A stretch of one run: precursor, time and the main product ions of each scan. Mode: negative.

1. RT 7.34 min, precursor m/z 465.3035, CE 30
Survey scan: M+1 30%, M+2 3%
465.303 ... 100, 96.960 ... 8

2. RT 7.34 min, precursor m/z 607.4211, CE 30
561.507 ... 100, 304.264 ... 95, 560.504 ... 90, 305.267 ... 36, 263.238 ... 27, 237.222 ... 27, 530.493 ... 21, 531.497 ... 19, 278.248 ... 17, 607.420 ... 16, 528.477 ... 15, 320.258 ... 15, 236.926 ... 14, 279.229 ... 13, 261.222 ... 12, 529.480 ... 11, 152.996 ... 8, 499.156 ... 8

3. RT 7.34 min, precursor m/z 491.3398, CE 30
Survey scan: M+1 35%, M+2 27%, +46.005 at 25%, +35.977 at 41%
433.262 ... 100, 434.265 ... 6, 152.996 ... 3

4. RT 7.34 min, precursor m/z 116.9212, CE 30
99.926 ... 100

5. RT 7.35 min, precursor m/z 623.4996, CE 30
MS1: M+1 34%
578.514 ... 100, 322.274 ... 62, 334.275 ... 51, 267.233 ... 41, 279.232 ... 33, 152.995 ... 24, 542.492 ... 18, 178.884 ... 17, 80.965 ... 14, 196.895 ... 12, 544.213 ... 11, 278.249 ... 10, 520.186 ... 10, 255.233 ... 9, 381.310 ... 8, 560.500 ... 8, 503.183 ... 7, 141.960 ... 7

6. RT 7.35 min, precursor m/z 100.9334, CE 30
100.933 ... 100, 99.926 ... 1

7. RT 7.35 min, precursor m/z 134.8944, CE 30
134.894 ... 100, 134.866 ... 1, 134.922 ... 1

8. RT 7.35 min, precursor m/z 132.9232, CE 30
115.920 ... 100, 132.923 ... 40, 100.933 ... 23, 116.920 ... 2

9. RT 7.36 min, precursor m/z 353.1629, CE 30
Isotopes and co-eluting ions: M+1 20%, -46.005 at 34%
353.163 ... 100, 114.934 ... 46, 309.173 ... 21, 98.939 ... 11, 82.944 ... 9, 291.163 ... 7, 219.877 ... 4, 335.151 ... 3, 97.931 ... 3, 192.900 ... 3, 222.119 ... 2, 199.765 ... 1

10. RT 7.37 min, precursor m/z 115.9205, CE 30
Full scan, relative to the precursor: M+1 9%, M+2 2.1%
115.920 ... 100, 99.926 ... 3

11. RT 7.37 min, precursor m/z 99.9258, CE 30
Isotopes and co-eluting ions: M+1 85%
99.926 ... 100, 83.931 ... 3

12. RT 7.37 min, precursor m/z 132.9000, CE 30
115.920 ... 100, 100.933 ... 24, 132.900 ... 17, 116.920 ... 3

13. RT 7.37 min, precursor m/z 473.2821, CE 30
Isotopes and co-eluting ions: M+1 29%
473.281 ... 100, 359.151 ... 1, 382.948 ... 1, 313.146 ... 1, 202.038 ... 1, 190.920 ... 1, 104.997 ... 1

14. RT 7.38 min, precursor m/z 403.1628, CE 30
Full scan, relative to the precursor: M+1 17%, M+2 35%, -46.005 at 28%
102.933 ... 100, 311.152 ... 78, 309.136 ... 52, 357.157 ... 46, 130.940 ... 31, 265.147 ... 20, 339.158 ... 17, 337.142 ... 14, 261.114 ... 11, 307.120 ... 10, 267.162 ... 7, 99.926 ... 6, 116.928 ... 5, 263.133 ... 5, 313.169 ... 4, 357.210 ... 4, 335.125 ... 3, 86.950 ... 3

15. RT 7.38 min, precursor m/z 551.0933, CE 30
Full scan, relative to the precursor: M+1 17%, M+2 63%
146.923 ... 100, 102.933 ... 32, 357.157 ... 27, 367.072 ... 27, 365.056 ... 26, 192.928 ... 19, 148.939 ... 14, 311.152 ... 13, 130.939 ... 10, 206.874 ... 8, 162.884 ... 7, 371.105 ... 5, 309.137 ... 4, 417.108 ... 4, 339.157 ... 4, 152.996 ... 3

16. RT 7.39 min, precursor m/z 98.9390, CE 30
98.939 ... 100, 97.931 ... 1

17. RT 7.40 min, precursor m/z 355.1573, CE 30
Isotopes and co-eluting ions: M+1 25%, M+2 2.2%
355.157 ... 100, 116.928 ... 42, 311.168 ... 18, 100.933 ... 10, 84.939 ... 8, 293.157 ... 6, 337.146 ... 3, 99.926 ... 3

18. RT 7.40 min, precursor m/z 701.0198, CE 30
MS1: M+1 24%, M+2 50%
208.869 ... 100, 146.923 ... 79, 192.928 ... 74, 206.874 ... 65, 148.919 ... 36, 194.924 ... 35, 252.860 ... 29, 148.939 ... 19, 357.159 ... 18, 102.933 ... 17, 250.864 ... 16, 164.880 ... 15, 162.884 ... 13, 369.067 ... 13, 419.102 ... 12, 654.600 ... 10, 150.934 ... 10, 104.929 ... 9

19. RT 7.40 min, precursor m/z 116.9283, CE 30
116.928 ... 100, 99.926 ... 2

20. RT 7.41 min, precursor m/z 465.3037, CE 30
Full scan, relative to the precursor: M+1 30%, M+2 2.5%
465.303 ... 100, 96.960 ... 8

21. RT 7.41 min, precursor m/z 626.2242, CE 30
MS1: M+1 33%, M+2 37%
580.218 ... 100, 493.186 ... 77, 313.957 ... 33, 226.926 ... 26, 437.160 ... 18, 257.931 ... 16, 221.910 ... 14, 239.921 ... 14, 295.948 ... 9, 244.936 ... 9, 154.905 ... 7, 581.223 ... 7, 78.959 ... 6, 210.930 ... 5, 494.187 ... 5, 164.889 ... 4, 311.942 ... 4, 524.191 ... 4

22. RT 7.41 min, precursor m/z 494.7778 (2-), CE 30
210.866 ... 100, 212.864 ... 66, 208.869 ... 51, 148.919 ... 51, 297.280 ... 45, 194.924 ... 43, 192.928 ... 38, 146.923 ... 31, 150.917 ... 23, 436.262 ... 21, 254.855 ... 20, 256.856 ... 17, 206.874 ... 15, 152.996 ... 15, 196.923 ... 14, 402.807 ... 13, 150.934 ... 11, 166.877 ... 11

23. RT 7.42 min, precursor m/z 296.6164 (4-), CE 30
296.616 ... 100, 162.884 ... 3, 496.273 ... 2, 206.874 ... 2, 497.276 ... 1

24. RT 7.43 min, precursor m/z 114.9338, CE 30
114.934 ... 100, 97.931 ... 2, 99.926 ... 2

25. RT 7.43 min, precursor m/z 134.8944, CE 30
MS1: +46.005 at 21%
134.894 ... 100, 117.918 ... 1

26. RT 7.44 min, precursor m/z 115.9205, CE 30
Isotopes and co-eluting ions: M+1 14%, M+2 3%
115.920 ... 100, 99.926 ... 7

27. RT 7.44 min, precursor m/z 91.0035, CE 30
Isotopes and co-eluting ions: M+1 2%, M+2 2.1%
44.998 ... 100

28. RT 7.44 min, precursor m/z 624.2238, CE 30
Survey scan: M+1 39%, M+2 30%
578.217 ... 100, 152.996 ... 51, 178.884 ... 37, 196.894 ... 31, 491.185 ... 29, 544.212 ... 22, 520.189 ... 20, 503.187 ... 18, 311.958 ... 17, 141.960 ... 14, 78.959 ... 11, 437.266 ... 9, 242.936 ... 9, 283.263 ... 9, 537.190 ... 8, 236.926 ... 7, 180.899 ... 7, 277.952 ... 7

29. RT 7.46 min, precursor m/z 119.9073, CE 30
119.907 ... 100, 59.014 ... 4

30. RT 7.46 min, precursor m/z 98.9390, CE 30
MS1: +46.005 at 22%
98.939 ... 100, 55.019 ... 1, 81.936 ... 1

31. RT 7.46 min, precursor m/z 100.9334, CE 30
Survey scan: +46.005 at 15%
100.933 ... 100, 99.926 ... 1, 100.961 ... 1

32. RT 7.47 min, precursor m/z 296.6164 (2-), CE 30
298.117 ... 100, 296.616 ... 77, 96.960 ... 33, 497.277 ... 28, 496.272 ... 11, 498.276 ... 10, 134.895 ... 7, 207.832 ... 6

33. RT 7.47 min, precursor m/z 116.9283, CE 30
116.928 ... 100, 99.926 ... 1

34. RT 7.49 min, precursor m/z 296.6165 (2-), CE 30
298.117 ... 100, 296.616 ... 68, 96.960 ... 34, 497.277 ... 28, 134.895 ... 17, 496.273 ... 9, 498.272 ... 8, 136.892 ... 6, 207.832 ... 4

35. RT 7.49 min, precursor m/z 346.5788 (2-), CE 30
512.268 ... 100, 346.579 ... 98, 180.890 ... 47, 116.928 ... 42, 100.933 ... 30, 513.271 ... 26, 528.263 ... 22, 295.609 ... 21, 199.851 ... 19, 164.896 ... 13, 96.960 ... 11, 306.601 ... 8, 200.851 ... 8, 296.110 ... 6, 323.575 ... 6, 529.266 ... 6, 496.274 ... 6, 117.929 ... 6

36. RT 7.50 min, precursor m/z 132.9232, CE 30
115.920 ... 100, 132.923 ... 41, 100.933 ... 22, 116.920 ... 2

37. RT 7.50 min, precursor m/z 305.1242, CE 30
305.124 ... 100, 96.960 ... 7, 215.866 ... 3, 160.842 ... 3, 134.894 ... 2, 225.798 ... 2, 171.876 ... 2, 118.944 ... 1, 197.857 ... 1, 199.851 ... 1, 79.957 ... 1, 145.931 ... 1, 260.837 ... 1, 159.095 ... 1, 72.026 ... 1, 91.944 ... 1, 241.221 ... 1, 117.937 ... 1

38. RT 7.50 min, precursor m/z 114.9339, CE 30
114.934 ... 100, 97.931 ... 2, 99.926 ... 1

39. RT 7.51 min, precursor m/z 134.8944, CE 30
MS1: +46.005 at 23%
134.894 ... 100, 91.912 ... 1, 90.924 ... 1

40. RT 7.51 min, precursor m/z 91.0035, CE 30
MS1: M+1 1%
44.998 ... 100

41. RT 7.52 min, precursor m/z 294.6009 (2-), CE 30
96.960 ... 100, 492.241 ... 91, 493.245 ... 25, 250.840 ... 10, 294.598 ... 8, 494.255 ... 7, 268.851 ... 6, 79.957 ... 4, 80.965 ... 4

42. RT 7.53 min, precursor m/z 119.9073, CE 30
119.907 ... 100, 59.014 ... 4, 53.008 ... 1

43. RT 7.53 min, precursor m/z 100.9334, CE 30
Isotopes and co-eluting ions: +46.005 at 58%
100.933 ... 100, 73.029 ... 1, 59.014 ... 1, 83.931 ... 1

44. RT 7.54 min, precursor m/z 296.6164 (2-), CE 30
298.117 ... 100, 296.616 ... 82, 96.960 ... 42, 497.276 ... 28, 496.272 ... 12, 498.271 ... 9, 207.832 ... 8

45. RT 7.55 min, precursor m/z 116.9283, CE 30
116.928 ... 100, 99.926 ... 1

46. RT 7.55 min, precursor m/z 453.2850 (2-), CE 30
407.279 ... 100, 217.860 ... 37, 263.866 ... 31, 145.931 ... 7, 307.851 ... 6, 235.871 ... 6, 219.876 ... 6, 306.751 ... 6, 453.283 ... 5, 173.871 ... 3, 217.885 ... 3, 408.283 ... 2, 261.872 ... 2, 319.799 ... 2

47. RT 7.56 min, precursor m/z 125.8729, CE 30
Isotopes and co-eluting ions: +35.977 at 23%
125.873 ... 100, 51.930 ... 1, 63.001 ... 1

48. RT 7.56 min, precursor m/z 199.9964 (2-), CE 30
199.996 ... 100, 79.957 ... 90, 160.018 ... 90, 320.036 ... 38, 137.899 ... 18, 160.520 ... 13, 109.904 ... 11, 240.078 ... 11, 321.038 ... 9, 121.029 ... 7, 156.869 ... 5, 93.909 ... 5, 162.839 ... 5, 164.836 ... 4, 153.893 ... 3, 61.988 ... 3, 125.899 ... 3, 319.990 ... 3

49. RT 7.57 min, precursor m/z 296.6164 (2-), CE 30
298.117 ... 100, 296.616 ... 64, 96.960 ... 33, 497.276 ... 26, 207.832 ... 12, 496.272 ... 9, 498.270 ... 7, 135.902 ... 6, 98.955 ... 4

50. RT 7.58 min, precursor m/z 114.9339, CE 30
114.934 ... 100, 97.931 ... 2

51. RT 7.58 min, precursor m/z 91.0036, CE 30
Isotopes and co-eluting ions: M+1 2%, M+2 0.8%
44.998 ... 100

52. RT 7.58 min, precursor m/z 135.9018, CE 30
91.912 ... 100, 92.920 ... 24, 135.904 ... 11, 92.905 ... 4

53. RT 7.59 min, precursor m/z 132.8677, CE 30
132.868 ... 100, 115.921 ... 10, 100.934 ... 3, 59.014 ... 1, 115.003 ... 1

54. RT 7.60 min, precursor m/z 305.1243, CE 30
305.124 ... 100, 215.865 ... 12, 96.960 ... 7, 118.944 ... 6, 171.875 ... 5, 145.930 ... 3, 173.871 ... 3, 233.876 ... 2, 170.871 ... 2, 162.838 ... 2, 143.936 ... 2, 101.940 ... 1, 162.933 ... 1, 169.813 ... 1, 126.881 ... 1, 124.835 ... 1, 144.873 ... 1

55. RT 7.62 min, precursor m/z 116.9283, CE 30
116.928 ... 100, 99.926 ... 1, 73.029 ... 1

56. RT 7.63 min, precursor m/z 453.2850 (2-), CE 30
407.279 ... 100, 263.866 ... 23, 217.860 ... 21, 235.871 ... 13, 145.931 ... 5, 307.856 ... 5, 219.876 ... 4, 408.282 ... 3, 453.284 ... 2

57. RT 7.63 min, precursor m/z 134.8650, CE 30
134.865 ... 100, 91.912 ... 5, 90.924 ... 1, 44.998 ... 1, 48.032 ... 1, 89.978 ... 1, 85.924 ... 1, 55.973 ... 1, 47.911 ... 1

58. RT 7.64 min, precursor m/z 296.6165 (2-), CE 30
296.616 ... 100, 96.960 ... 4, 496.272 ... 3, 497.278 ... 1

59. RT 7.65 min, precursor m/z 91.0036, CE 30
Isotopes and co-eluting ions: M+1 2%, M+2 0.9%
44.998 ... 100

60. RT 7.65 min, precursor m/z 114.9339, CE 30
114.934 ... 100, 97.931 ... 2, 71.014 ... 1, 43.926 ... 1

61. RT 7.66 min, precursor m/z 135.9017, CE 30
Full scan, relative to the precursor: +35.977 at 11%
91.912 ... 100, 92.920 ... 20, 135.903 ... 12, 92.905 ... 3, 122.894 ... 3

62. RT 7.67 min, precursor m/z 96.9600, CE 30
96.960 ... 100, 78.959 ... 2

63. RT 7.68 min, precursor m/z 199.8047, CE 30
199.805 ... 100, 137.899 ... 50, 162.839 ... 46, 164.836 ... 38, 109.904 ... 34, 93.909 ... 25, 142.946 ... 24, 79.957 ... 15, 160.018 ... 12, 154.947 ... 11, 170.941 ... 10, 98.956 ... 9, 155.897 ... 8, 126.952 ... 7, 114.951 ... 7, 153.893 ... 7, 61.988 ... 6, 171.904 ... 5

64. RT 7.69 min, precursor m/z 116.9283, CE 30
116.928 ... 100, 99.926 ... 2, 73.029 ... 1

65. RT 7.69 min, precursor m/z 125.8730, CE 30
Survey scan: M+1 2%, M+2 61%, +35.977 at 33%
125.873 ... 100, 41.998 ... 2, 41.068 ... 1, 68.937 ... 1

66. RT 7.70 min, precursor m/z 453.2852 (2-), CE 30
407.279 ... 100, 263.866 ... 18, 217.860 ... 14, 235.871 ... 9, 145.930 ... 4, 307.855 ... 4, 408.282 ... 3, 219.877 ... 3

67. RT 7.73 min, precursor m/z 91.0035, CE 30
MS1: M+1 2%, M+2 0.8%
44.998 ... 100

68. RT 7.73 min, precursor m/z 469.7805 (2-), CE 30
291.806 ... 100, 217.860 ... 61, 247.816 ... 29, 335.794 ... 22, 425.122 ... 12, 307.800 ... 12, 235.870 ... 11, 145.931 ... 10, 424.126 ... 10, 263.866 ... 10, 245.801 ... 8, 319.799 ... 5, 173.872 ... 5, 289.789 ... 5, 263.811 ... 5, 423.273 ... 4, 291.764 ... 3, 146.939 ... 3

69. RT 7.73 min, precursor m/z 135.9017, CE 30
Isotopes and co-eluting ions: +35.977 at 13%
91.912 ... 100, 135.902 ... 14, 92.920 ... 11, 122.895 ... 2, 95.968 ... 2

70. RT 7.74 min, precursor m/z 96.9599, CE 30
96.960 ... 100, 78.959 ... 2

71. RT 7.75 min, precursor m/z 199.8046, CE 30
199.804 ... 100, 137.899 ... 64, 162.839 ... 51, 109.904 ... 44, 164.836 ... 42, 93.909 ... 28, 142.946 ... 28, 154.946 ... 13, 170.941 ... 13, 98.957 ... 12, 126.951 ... 11, 114.952 ... 8, 79.957 ... 6, 153.894 ... 5, 155.896 ... 4, 143.947 ... 4, 61.988 ... 4, 171.904 ... 3

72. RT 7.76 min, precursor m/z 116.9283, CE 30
116.928 ... 100, 73.029 ... 2, 99.926 ... 2

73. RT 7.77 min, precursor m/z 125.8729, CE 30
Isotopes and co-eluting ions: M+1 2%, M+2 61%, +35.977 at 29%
125.873 ... 100, 41.999 ... 1

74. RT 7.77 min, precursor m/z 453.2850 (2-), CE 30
407.279 ... 100, 217.860 ... 12, 263.865 ... 12, 235.871 ... 4, 145.931 ... 2, 307.859 ... 2, 408.281 ... 2

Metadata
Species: Mus musculus
Acquired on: Thermo Orbitrap Exploris 120
This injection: time: 8 weeks; material: ileal contents; treatment: saline control (gavage); extract: 80% methanol-water; strain: C57BL/6J; dose: 0 mg/kg
Project: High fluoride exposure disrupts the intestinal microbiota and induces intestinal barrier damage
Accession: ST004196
